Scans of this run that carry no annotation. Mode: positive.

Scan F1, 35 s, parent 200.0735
103.1069 = 2
140.0233 = 17
158.1510 = 14
158.9975 = 27
160.0548 = 9
164.1254 = 6
169.0243 = 5
181.1271 = 7
182.1064 = 100
193.0484 = 5

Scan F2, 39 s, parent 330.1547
145.1215 = 42
186.1406 = 100
207.2165 = 31
244.9266 = 26
258.1563 = 29
270.0164 = 31
271.0284 = 23
272.1471 = 29
312.2970 = 38
313.2200 = 27

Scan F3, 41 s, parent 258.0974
156.0892 = 20
183.2290 = 23
186.0560 = 31
199.0802 = 19
200.0024 = 38
215.1110 = 44
216.8166 = 24
221.9445 = 21
240.0179 = 100
241.1332 = 46

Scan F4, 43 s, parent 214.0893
58.0631 = 39
88.1024 = 97
93.0817 = 29
133.1179 = 46
141.8654 = 31
157.9867 = 41
171.0285 = 55
172.9740 = 45
195.2301 = 44
197.1754 = 100

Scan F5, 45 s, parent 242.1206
80.9733 = 21
123.1288 = 32
182.2126 = 100
186.1957 = 34
189.1111 = 20
197.9943 = 53
198.8402 = 22
206.1509 = 31
224.1172 = 92
225.2389 = 65

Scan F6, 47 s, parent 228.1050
135.0903 = 23
147.0868 = 21
165.1528 = 12
166.9154 = 24
168.0728 = 34
170.1946 = 16
186.9980 = 13
192.1570 = 10
193.1925 = 57
211.1478 = 100

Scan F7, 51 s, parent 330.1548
73.1016 = 13
145.1548 = 19
186.0196 = 100
232.0484 = 7
258.1331 = 20
270.3079 = 13
271.1349 = 13
272.2465 = 21
312.0558 = 47
313.1332 = 23

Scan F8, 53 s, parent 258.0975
123.1420 = 21
133.1465 = 25
197.8500 = 31
199.9811 = 15
205.0905 = 10
212.1426 = 22
214.0255 = 19
217.0714 = 12
240.2216 = 48
241.1614 = 100

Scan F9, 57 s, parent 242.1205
81.0852 = 11
124.0088 = 11
169.1729 = 9
182.1356 = 100
183.1451 = 15
198.0463 = 24
200.0956 = 22
201.0130 = 40
224.1185 = 85
225.1163 = 22

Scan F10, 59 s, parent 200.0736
140.0463 = 26
141.0771 = 7
155.0741 = 3
158.0347 = 11
159.0463 = 14
159.9603 = 8
177.9049 = 4
181.2279 = 14
182.0153 = 100
184.1807 = 3

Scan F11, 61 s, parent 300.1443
123.9370 = 7
157.0006 = 9
237.0690 = 7
241.0551 = 13
254.0536 = 7
258.0059 = 7
258.8315 = 8
281.1501 = 10
282.1314 = 60
283.0736 = 100

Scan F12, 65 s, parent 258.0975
177.1098 = 12
185.0185 = 13
198.0974 = 32
200.0143 = 35
212.0342 = 11
213.1966 = 60
217.0118 = 23
238.9870 = 17
240.1051 = 100
241.2512 = 56

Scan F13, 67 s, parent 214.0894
138.0071 = 17
140.9261 = 27
154.0759 = 22
157.1023 = 53
158.0947 = 46
168.1994 = 16
169.8069 = 34
173.0731 = 17
196.1723 = 100
197.1155 = 66

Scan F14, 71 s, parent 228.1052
113.1093 = 12
119.1550 = 15
153.0454 = 14
165.0790 = 22
168.1861 = 19
169.2048 = 36
170.2059 = 23
193.2024 = 93
210.0390 = 100
211.2418 = 54

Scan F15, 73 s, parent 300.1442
211.0518 = 2
232.1197 = 3
241.1265 = 7
242.0531 = 6
254.1552 = 2
264.1340 = 4
265.0085 = 2
282.1736 = 17
283.1027 = 23
300.1487 = 100

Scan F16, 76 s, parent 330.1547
145.1285 = 8
186.1234 = 16
207.1198 = 3
258.0851 = 5
269.9361 = 3
270.9583 = 6
285.3152 = 2
312.2061 = 6
313.1536 = 5
330.1498 = 100

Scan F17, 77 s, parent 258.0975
183.2282 = 80
198.0400 = 100
199.0956 = 66
200.0177 = 60
216.2723 = 87
217.0349 = 91
219.2381 = 73
222.2206 = 42
240.2607 = 52
241.2098 = 93

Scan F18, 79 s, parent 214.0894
107.1110 = 21
114.1464 = 20
141.1028 = 15
154.0791 = 50
158.1141 = 27
161.0093 = 16
167.1487 = 19
173.0768 = 50
196.1774 = 100
197.0920 = 31

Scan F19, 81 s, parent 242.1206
80.8981 = 57
182.1348 = 67
184.1459 = 51
196.1760 = 57
197.8318 = 36
201.0463 = 49
206.7627 = 63
224.2081 = 100
225.1500 = 92
237.2360 = 37

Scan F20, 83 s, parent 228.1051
165.0604 = 29
169.1773 = 43
170.2033 = 20
175.1818 = 47
187.1418 = 18
192.2332 = 11
193.1806 = 66
199.0590 = 9
210.2424 = 100
211.2601 = 77

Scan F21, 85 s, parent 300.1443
106.0648 = 14
111.1117 = 7
167.9851 = 25
210.1792 = 8
227.0563 = 11
240.9619 = 9
242.1786 = 28
264.1553 = 9
282.1862 = 60
283.1910 = 100

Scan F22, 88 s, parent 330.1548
145.0643 = 18
186.0874 = 100
207.1450 = 19
258.1407 = 31
269.9630 = 23
270.9053 = 22
272.0832 = 29
302.2611 = 9
312.1531 = 40
313.0950 = 15

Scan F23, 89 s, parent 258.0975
99.0096 = 13
124.1588 = 7
185.9446 = 8
198.1367 = 21
213.0992 = 14
216.9465 = 20
226.0928 = 8
240.1445 = 100
241.0836 = 50
243.1698 = 10

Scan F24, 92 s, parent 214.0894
97.9370 = 12
152.0146 = 23
155.1144 = 57
156.0306 = 15
158.1107 = 52
173.1246 = 66
194.9677 = 23
196.0508 = 100
197.0950 = 48
214.0912 = 18

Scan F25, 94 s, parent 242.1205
180.9994 = 13
182.0715 = 66
183.0599 = 19
196.1978 = 22
197.9976 = 18
200.1275 = 27
200.8716 = 44
215.9225 = 17
224.1545 = 100
225.0661 = 55

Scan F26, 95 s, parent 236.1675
104.0611 = 100
132.0919 = 1
144.1189 = 1
159.1283 = 9
171.1379 = 12
176.1407 = 1
178.9026 = 1
208.0305 = 1
218.1616 = 14
219.0666 = 3

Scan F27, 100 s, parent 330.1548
145.0166 = 40
174.1447 = 10
186.0621 = 100
187.1776 = 13
270.2428 = 19
270.9556 = 22
272.1408 = 10
311.3481 = 11
312.1977 = 27
313.1423 = 36

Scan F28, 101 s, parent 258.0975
114.1284 = 12
154.0757 = 21
184.0511 = 17
197.9115 = 13
199.0786 = 13
215.0668 = 15
216.7872 = 37
230.1066 = 19
239.9574 = 100
241.2064 = 84

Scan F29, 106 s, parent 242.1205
81.0316 = 10
156.9744 = 43
158.1687 = 19
168.0986 = 15
182.1517 = 100
184.1130 = 16
201.0046 = 8
206.2645 = 35
217.0313 = 10
224.1119 = 83

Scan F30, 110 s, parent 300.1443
166.1078 = 12
232.1208 = 11
240.1389 = 28
241.0862 = 27
242.1346 = 21
257.1234 = 13
258.1549 = 32
258.9871 = 12
282.2391 = 100
283.1637 = 99

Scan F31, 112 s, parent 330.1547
145.0376 = 6
186.1708 = 17
256.1208 = 4
270.2895 = 5
271.0768 = 4
295.3687 = 4
311.3775 = 10
312.2151 = 7
313.1438 = 7
330.1545 = 100

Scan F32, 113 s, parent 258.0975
162.9829 = 11
198.1453 = 36
212.1826 = 32
213.9886 = 22
216.9332 = 17
222.2485 = 11
223.0999 = 24
239.0910 = 15
240.1186 = 45
241.1032 = 100

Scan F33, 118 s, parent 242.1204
80.9795 = 45
135.1152 = 17
139.1049 = 32
182.1631 = 79
183.0909 = 39
196.2105 = 20
200.0685 = 69
206.2048 = 31
224.2550 = 41
225.1158 = 100

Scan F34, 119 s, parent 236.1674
104.0886 = 100
159.1134 = 11
171.1330 = 16
194.1411 = 1
208.1475 = 3
218.1725 = 21
219.1126 = 3

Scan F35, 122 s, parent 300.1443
168.1288 = 17
198.0908 = 16
215.0077 = 18
241.0806 = 58
256.0895 = 15
258.9835 = 52
263.0138 = 17
264.1670 = 29
282.1756 = 100
283.2848 = 88

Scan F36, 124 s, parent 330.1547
145.1483 = 21
186.0099 = 100
207.2531 = 17
244.9794 = 28
256.3090 = 13
258.1417 = 32
269.9866 = 22
270.9530 = 16
312.2493 = 39
313.2778 = 14

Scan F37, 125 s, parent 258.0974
80.8792 = 16
169.1672 = 17
198.1359 = 26
200.0067 = 27
208.0184 = 16
216.9738 = 18
223.2626 = 19
226.1838 = 18
239.9570 = 80
241.2504 = 100

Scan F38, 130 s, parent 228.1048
127.0155 = 1
152.0567 = 2
152.0707 = 1
153.0607 = 1
154.0626 = 1
182.0919 = 1
186.0581 = 2
195.0336 = 1
228.1051 = 100

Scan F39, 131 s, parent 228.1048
152.0576 = 100
153.1002 = 33
154.0348 = 58
168.1851 = 15
175.1756 = 8
183.1626 = 14
192.2195 = 8
193.1907 = 14
210.0912 = 43
211.1301 = 14

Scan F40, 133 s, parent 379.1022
307.0748 = 3
319.2226 = 6
321.0389 = 80
321.7170 = 3
336.3542 = 4
347.0791 = 11
361.1827 = 10
362.2155 = 11
370.6820 = 100
371.3530 = 2

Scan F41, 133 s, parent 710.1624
229.0973 = 14
299.1392 = 69
360.0534 = 7
361.0612 = 100
363.0392 = 24
387.0404 = 7
405.0507 = 9
573.1196 = 26
574.1273 = 12
591.1303 = 22

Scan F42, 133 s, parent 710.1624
460.0744 = 5
461.0886 = 3
574.1669 = 4
591.1616 = 16
592.1483 = 25
674.1754 = 4
678.1863 = 22
691.5354 = 6
692.2040 = 100
693.3441 = 4

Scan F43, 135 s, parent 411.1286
127.0153 = 31
133.0860 = 6
184.0736 = 4
197.0571 = 12
227.0679 = 100
235.1214 = 4
351.1312 = 8
353.0751 = 17
368.2278 = 54
393.1505 = 5

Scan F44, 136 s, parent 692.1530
230.1050 = 19
291.0193 = 15
292.0268 = 100
293.0347 = 22
299.1391 = 13
310.0374 = 17
316.0267 = 11
361.0611 = 16
362.0323 = 11
592.1373 = 81

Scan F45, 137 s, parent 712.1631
229.0973 = 15
299.1391 = 79
300.1422 = 10
361.0612 = 14
362.0652 = 14
363.0599 = 100
365.0379 = 19
575.1190 = 27
576.1262 = 14
593.1301 = 23

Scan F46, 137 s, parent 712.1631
462.0414 = 4
463.1177 = 2
576.1982 = 4
592.1940 = 3
593.1314 = 13
594.1374 = 21
676.1875 = 4
680.3099 = 5
693.3972 = 13
694.1942 = 100

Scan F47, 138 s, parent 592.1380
290.9881 = 13
291.9727 = 14
292.9846 = 23
533.1119 = 13
548.1335 = 8
574.1247 = 23
575.2595 = 42
580.8662 = 9
583.0764 = 17
583.8347 = 100

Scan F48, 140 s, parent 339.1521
113.0001 = 2
114.0660 = 15
127.0153 = 3
152.0566 = 100
213.0520 = 3
226.0935 = 28
227.0687 = 2
297.1026 = 1

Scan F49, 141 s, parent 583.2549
295.0794 = 6
296.1371 = 6
297.1422 = 100
298.1659 = 4
299.1267 = 8
510.2347 = 3
538.2943 = 8
539.2719 = 8
565.2488 = 9
566.2552 = 8

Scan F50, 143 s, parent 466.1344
114.0661 = 100
127.0154 = 12
179.0469 = 1
184.0734 = 1
197.0575 = 9
227.0680 = 60
241.0906 = 2
248.0753 = 2
353.0762 = 16
393.0864 = 2

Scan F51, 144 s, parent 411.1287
127.0154 = 31
133.0863 = 8
141.8144 = 5
184.0740 = 7
197.0568 = 13
227.0679 = 100
258.1858 = 5
353.0778 = 13
368.2275 = 96
379.1257 = 6

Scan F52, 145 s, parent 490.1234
152.0229 = 11
170.0310 = 67
455.1983 = 3
472.7021 = 13
473.3097 = 21
478.2039 = 17
479.3417 = 2
480.9857 = 100
481.8782 = 15
483.7259 = 14

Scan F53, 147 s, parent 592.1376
290.9672 = 3
291.9724 = 5
293.0059 = 11
547.3218 = 6
574.2133 = 6
575.3038 = 38
580.6284 = 4
583.1010 = 11
583.8788 = 79
592.1309 = 100

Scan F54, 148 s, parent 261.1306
122.1032 = 4
155.0748 = 4
165.1204 = 7
179.0382 = 4
185.0002 = 5
188.1838 = 5
201.1093 = 12
217.1001 = 4
225.1682 = 100
243.1886 = 18

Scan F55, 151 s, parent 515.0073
104.9921 = 33
186.9954 = 100
268.9984 = 47

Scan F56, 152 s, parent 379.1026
101.9605 = 22
140.0687 = 32
195.0399 = 40
258.0294 = 22
274.0699 = 24
321.0481 = 100
346.1651 = 74
347.1562 = 21
355.4217 = 22

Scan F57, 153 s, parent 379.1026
297.1072 = 15
319.1208 = 11
321.0047 = 100
343.2864 = 6
346.3575 = 11
347.2611 = 11
361.2182 = 18
362.2715 = 7
370.8279 = 78
379.1038 = 11

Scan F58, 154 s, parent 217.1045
110.1401 = 8
141.1497 = 10
143.1309 = 8
145.1479 = 7
153.1119 = 13
155.0932 = 18
159.8576 = 7
171.1455 = 7
173.1380 = 32
199.2238 = 100

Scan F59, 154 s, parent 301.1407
199.0690 = 2
219.0968 = 2
227.0583 = 7
228.0610 = 2
241.0972 = 11
245.0779 = 2
255.1127 = 40
258.1326 = 1
283.1078 = 15
301.1446 = 100

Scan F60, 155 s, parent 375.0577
210.0610 = 4
211.0932 = 5
227.1437 = 2
249.1102 = 3
292.9097 = 43
314.1720 = 2
315.1178 = 3
343.1104 = 7
357.1554 = 10
375.0529 = 100

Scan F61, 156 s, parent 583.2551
295.1151 = 3
296.1881 = 4
297.0932 = 100
298.0731 = 5
299.1225 = 7
500.9572 = 6
538.2378 = 3
539.2307 = 5
565.2999 = 9
566.2457 = 7

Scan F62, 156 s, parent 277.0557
88.0006 = 42
128.9601 = 24
143.0790 = 29
165.0787 = 18
216.9608 = 12
219.1922 = 17
241.0957 = 100
245.1378 = 23
259.1745 = 30
260.1058 = 15

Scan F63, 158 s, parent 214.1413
113.0474 = 36
138.0489 = 100
139.0301 = 28
155.1378 = 27
158.0499 = 18
171.2146 = 35
186.0925 = 19
195.1753 = 60
196.1961 = 74
197.2087 = 68

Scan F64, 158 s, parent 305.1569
172.1042 = 28
172.9698 = 100
179.0533 = 62
221.1906 = 11
223.0685 = 32
244.8643 = 24
269.2210 = 17
273.0545 = 38
287.0481 = 52
296.7330 = 13

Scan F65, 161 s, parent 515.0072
104.9920 = 35
186.9953 = 100
268.9984 = 47

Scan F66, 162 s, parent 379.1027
136.9425 = 28
193.1542 = 29
195.0416 = 41
249.1925 = 33
253.0116 = 36
291.1563 = 28
292.1996 = 38
316.0222 = 30
321.0520 = 100
360.2816 = 26

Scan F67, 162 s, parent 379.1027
266.2562 = 12
297.1135 = 16
319.1854 = 25
321.0032 = 100
335.0938 = 10
343.0727 = 16
346.1906 = 9
347.1212 = 18
361.0577 = 41
362.0542 = 9

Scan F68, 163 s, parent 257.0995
118.1521 = 27
140.0625 = 11
159.0279 = 100
175.0031 = 10
181.0523 = 9
197.0540 = 15
214.1703 = 8
225.0603 = 22
239.1703 = 14
240.2314 = 9

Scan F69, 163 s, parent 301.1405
111.0162 = 15
184.0167 = 10
199.0690 = 24
227.0584 = 100
228.0618 = 32
241.1152 = 8
245.0779 = 14
255.1128 = 27
269.1301 = 6
283.1033 = 6

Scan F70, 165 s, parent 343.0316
183.0023 = 31
197.1880 = 36
198.1344 = 64
211.1945 = 32
255.2047 = 45
268.2105 = 49
277.1935 = 100
283.0935 = 33
311.1578 = 34
325.1944 = 65

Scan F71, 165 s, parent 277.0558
87.9636 = 31
143.1874 = 27
165.0990 = 16
179.0761 = 4
201.1382 = 5
219.2769 = 13
241.0748 = 100
245.2191 = 7
249.0114 = 5
259.2013 = 19

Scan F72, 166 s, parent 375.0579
210.9735 = 19
292.9533 = 100
301.1240 = 15
307.0013 = 28
315.1696 = 25
339.2122 = 18
342.1597 = 13
343.1698 = 36
357.1063 = 80
358.1552 = 15

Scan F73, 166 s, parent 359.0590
104.9922 = 2
127.9695 = 2
128.9536 = 1
152.9648 = 15
233.0936 = 1
276.0750 = 2
277.0562 = 70
299.0382 = 100
322.2108 = 6
323.2134 = 1

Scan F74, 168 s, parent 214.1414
138.0639 = 13
153.1556 = 17
154.1757 = 12
158.1133 = 10
170.1436 = 12
179.2256 = 13
182.1455 = 23
195.2144 = 14
196.1316 = 100
197.2496 = 28

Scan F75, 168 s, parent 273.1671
126.0317 = 33
199.0503 = 22
213.0527 = 53
215.1345 = 51
227.1653 = 48
237.1580 = 37
241.1155 = 100
245.0841 = 21
254.7866 = 70
256.1365 = 24

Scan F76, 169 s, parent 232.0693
96.0051 = 1
97.0116 = 1
150.0548 = 3
172.0368 = 28
186.0822 = 2
187.0886 = 1
189.0634 = 40
214.0775 = 3
215.0843 = 2
232.0691 = 100

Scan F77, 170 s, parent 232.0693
96.0705 = 13
97.1052 = 11
143.1204 = 13
167.1791 = 9
172.1502 = 20
173.0152 = 10
174.1755 = 9
189.1428 = 17
214.0660 = 100
215.0885 = 65

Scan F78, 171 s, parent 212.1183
94.1193 = 14
125.1478 = 65
151.0997 = 15
152.0499 = 38
176.1017 = 17
177.1087 = 11
179.0475 = 9
180.0689 = 19
194.1642 = 100
195.1561 = 18

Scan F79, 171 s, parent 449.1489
147.1166 = 1
163.0154 = 1
260.9925 = 9
337.0236 = 57
393.0862 = 100
449.1459 = 11

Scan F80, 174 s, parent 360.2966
210.1853 = 33
216.1329 = 4
217.1400 = 3
227.2118 = 100
253.1910 = 4
270.2180 = 16
279.8394 = 3
290.1537 = 5
290.8295 = 2
324.7114 = 2

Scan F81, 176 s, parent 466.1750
233.1268 = 1
337.0237 = 22
393.0863 = 100
449.1460 = 7
466.1794 = 2

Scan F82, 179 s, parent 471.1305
371.2479 = 15
381.3926 = 13
411.1580 = 28
413.2378 = 38
428.2488 = 18
435.0749 = 21
439.3487 = 15
452.3506 = 30
453.3352 = 100
454.3094 = 43

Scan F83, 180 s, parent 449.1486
147.1169 = 1
163.0155 = 1
260.9924 = 8
337.0237 = 56
393.0864 = 100
449.1458 = 11

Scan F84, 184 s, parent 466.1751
337.0236 = 23
393.0865 = 100
405.1964 = 1
449.1486 = 10
466.1750 = 2

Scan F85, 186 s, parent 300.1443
172.1641 = 10
210.1836 = 35
211.2155 = 14
240.2112 = 20
241.0717 = 10
265.1741 = 8
268.2578 = 14
272.3039 = 15
282.2140 = 74
283.1525 = 100

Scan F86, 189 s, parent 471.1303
345.1700 = 4
411.2552 = 5
412.2560 = 2
413.2103 = 3
435.0269 = 8
439.2958 = 2
452.2759 = 4
453.3207 = 26
454.2572 = 6
471.1277 = 100

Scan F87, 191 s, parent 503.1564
424.1941 = 24
443.1705 = 22
445.1164 = 27
447.3135 = 16
459.1368 = 24
467.2305 = 100
471.2299 = 42
485.3125 = 78
486.3752 = 50
493.9726 = 19

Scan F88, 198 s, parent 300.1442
168.1437 = 10
169.1366 = 84
226.2475 = 13
240.2454 = 11
255.2232 = 11
264.2872 = 13
265.1284 = 17
268.1966 = 16
282.2711 = 69
283.1773 = 100

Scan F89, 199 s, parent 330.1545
186.0451 = 89
269.2166 = 29
270.1301 = 77
272.2315 = 25
288.2669 = 24
297.2495 = 39
298.0829 = 100
311.0908 = 28
312.2756 = 93
313.2422 = 60

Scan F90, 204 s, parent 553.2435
128.9538 = 7
138.9678 = 10
195.0413 = 20
267.2822 = 7
318.0173 = 7
369.1828 = 14
416.2987 = 7
439.1285 = 56
495.1904 = 100
497.7018 = 7

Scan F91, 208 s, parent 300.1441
239.9475 = 23
242.0728 = 10
254.1989 = 12
255.2127 = 13
257.2674 = 8
258.2271 = 14
258.9953 = 7
268.2255 = 14
282.0737 = 100
283.1388 = 62

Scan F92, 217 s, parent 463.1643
147.1170 = 3
177.0313 = 2
239.0471 = 2
275.0081 = 22
351.0397 = 33
407.1021 = 100
463.1646 = 24

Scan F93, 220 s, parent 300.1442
225.2650 = 10
240.2309 = 13
241.0125 = 20
253.9997 = 27
256.0421 = 16
258.3169 = 16
265.9490 = 13
268.2126 = 10
282.2155 = 100
283.1835 = 92

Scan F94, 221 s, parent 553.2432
179.1048 = 5
191.2330 = 5
195.0417 = 24
382.2330 = 5
439.1282 = 57
495.1906 = 100

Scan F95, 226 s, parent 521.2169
211.0897 = 35
237.2258 = 38
460.9932 = 85
462.9496 = 33
477.2371 = 27
484.9046 = 30
485.9567 = 25
502.5155 = 76
503.2205 = 71
504.3155 = 100

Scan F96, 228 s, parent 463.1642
147.1168 = 2
177.0312 = 2
239.0468 = 2
275.0079 = 17
351.0394 = 32
407.1019 = 100
463.1642 = 18

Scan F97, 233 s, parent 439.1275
165.0793 = 3
179.0299 = 2
195.0133 = 82
209.1154 = 2
283.0643 = 7
313.1149 = 100
327.1827 = 2
383.0255 = 40
409.2155 = 2
421.3209 = 2

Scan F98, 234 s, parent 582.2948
295.1887 = 2
495.1953 = 100
496.9626 = 2
522.2739 = 3
538.0109 = 3
547.5301 = 4
563.6339 = 3
564.2534 = 3
565.3096 = 5
576.1786 = 2

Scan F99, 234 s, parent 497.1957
181.0259 = 21
195.0416 = 54
196.0450 = 27
314.1234 = 26
315.1254 = 23
370.1855 = 43
371.1880 = 52
440.1313 = 62
441.1333 = 100
497.1964 = 89

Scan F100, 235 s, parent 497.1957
195.0168 = 4
196.0279 = 2
197.1036 = 1
369.1503 = 2
370.1586 = 9
371.1463 = 6
439.1744 = 19
440.1887 = 100
441.0732 = 87
441.6803 = 2

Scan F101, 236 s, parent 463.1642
147.1168 = 2
177.0312 = 2
239.0468 = 2
275.0079 = 18
351.0395 = 33
407.1019 = 100
463.1644 = 30

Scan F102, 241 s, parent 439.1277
127.0155 = 8
165.0311 = 11
179.0468 = 7
189.0312 = 6
195.0418 = 89
227.0470 = 8
283.1093 = 10
313.1199 = 100
383.0660 = 7
439.1284 = 73

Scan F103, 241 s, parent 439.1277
165.0636 = 3
179.1502 = 2
195.0675 = 75
209.0021 = 2
283.1176 = 7
313.1053 = 100
383.0404 = 34
383.6942 = 2
409.0774 = 2
421.3190 = 2

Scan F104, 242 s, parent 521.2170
293.1595 = 31
445.1549 = 25
447.2516 = 30
461.1709 = 34
463.1827 = 38
479.2829 = 21
485.1559 = 22
489.2363 = 33
503.3184 = 100
504.3750 = 69

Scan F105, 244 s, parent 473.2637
329.0837 = 8
346.2404 = 8
369.2094 = 13
410.5042 = 10
413.0743 = 19
415.3077 = 27
427.2175 = 14
429.2842 = 13
455.2707 = 100
456.3444 = 15

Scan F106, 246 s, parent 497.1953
181.0260 = 30
195.0417 = 69
196.0452 = 32
314.1236 = 37
369.1825 = 22
370.1857 = 71
371.1882 = 56
440.1317 = 100
441.1335 = 96
497.1966 = 83

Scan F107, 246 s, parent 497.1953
195.0851 = 3
196.0720 = 1
314.1493 = 1
369.2387 = 2
370.2183 = 10
371.2046 = 5
439.2227 = 22
440.1741 = 100
441.0880 = 56
441.7906 = 1

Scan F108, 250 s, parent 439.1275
164.9985 = 3
179.1172 = 2
194.9973 = 61
209.0638 = 2
227.1360 = 1
245.0391 = 2
283.0833 = 7
313.1081 = 100
383.0327 = 32
409.1060 = 2

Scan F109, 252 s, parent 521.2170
220.9796 = 27
237.1521 = 20
447.9696 = 28
461.1448 = 46
463.2447 = 79
485.1721 = 29
502.5519 = 45
503.5300 = 48
504.3962 = 100
512.4164 = 49

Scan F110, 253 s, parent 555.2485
255.0251 = 2
429.3182 = 2
495.2588 = 44
496.2234 = 100
497.2189 = 78
499.2751 = 2
527.3217 = 1
536.2749 = 1
537.3054 = 3

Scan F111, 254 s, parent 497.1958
181.0260 = 30
195.0418 = 77
196.0452 = 36
197.0462 = 22
314.1235 = 37
370.1858 = 67
371.1883 = 52
440.1318 = 98
441.1335 = 100
497.1967 = 81

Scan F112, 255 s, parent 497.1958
195.0435 = 4
196.0734 = 2
314.1544 = 2
369.1859 = 3
370.1996 = 10
371.1872 = 5
439.3089 = 25
440.1917 = 100
441.0750 = 69

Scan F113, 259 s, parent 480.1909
149.0363 = 5
179.0468 = 100
180.0407 = 18
180.0526 = 9
369.1834 = 5
407.1019 = 27
423.1329 = 16
424.1316 = 15
463.1645 = 48
480.1947 = 21

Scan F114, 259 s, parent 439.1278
127.0155 = 9
165.0311 = 10
179.0468 = 7
189.0312 = 5
195.0418 = 82
227.0471 = 8
283.1094 = 11
313.1199 = 100
383.0662 = 7
439.1284 = 70

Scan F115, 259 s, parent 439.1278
165.0572 = 3
179.0964 = 2
195.0040 = 62
209.0601 = 2
245.1379 = 1
259.1525 = 2
283.1385 = 8
313.0843 = 100
383.0373 = 36
409.1837 = 2

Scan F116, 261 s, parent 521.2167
237.1841 = 24
363.3156 = 41
447.0441 = 30
447.6880 = 21
477.2332 = 21
485.8237 = 27
491.2119 = 28
503.0500 = 100
504.0987 = 31
511.9758 = 30

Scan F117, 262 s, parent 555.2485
254.9792 = 2
429.3069 = 5
495.1541 = 38
496.1757 = 100
497.1338 = 69
502.6732 = 1
517.1654 = 1
536.5432 = 2
537.2326 = 2
540.1113 = 1

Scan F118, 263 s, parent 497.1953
181.0260 = 28
195.0417 = 71
196.0450 = 35
197.0461 = 22
314.1234 = 36
370.1858 = 60
371.1883 = 52
440.1316 = 96
441.1336 = 100
497.1966 = 82

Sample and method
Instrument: LTQ Velos ETD
Preparation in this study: Modified Folch (MPLEx) extraction of 200 µL CSF; lipids reconstituted in methanol, CSH C18 UPLC, Velos-ETD Orbitrap, positive mode, HCD and CID fragmentation.
Run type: pooled QC
Method: lipidomics LC-MS/MS positive mode
Study: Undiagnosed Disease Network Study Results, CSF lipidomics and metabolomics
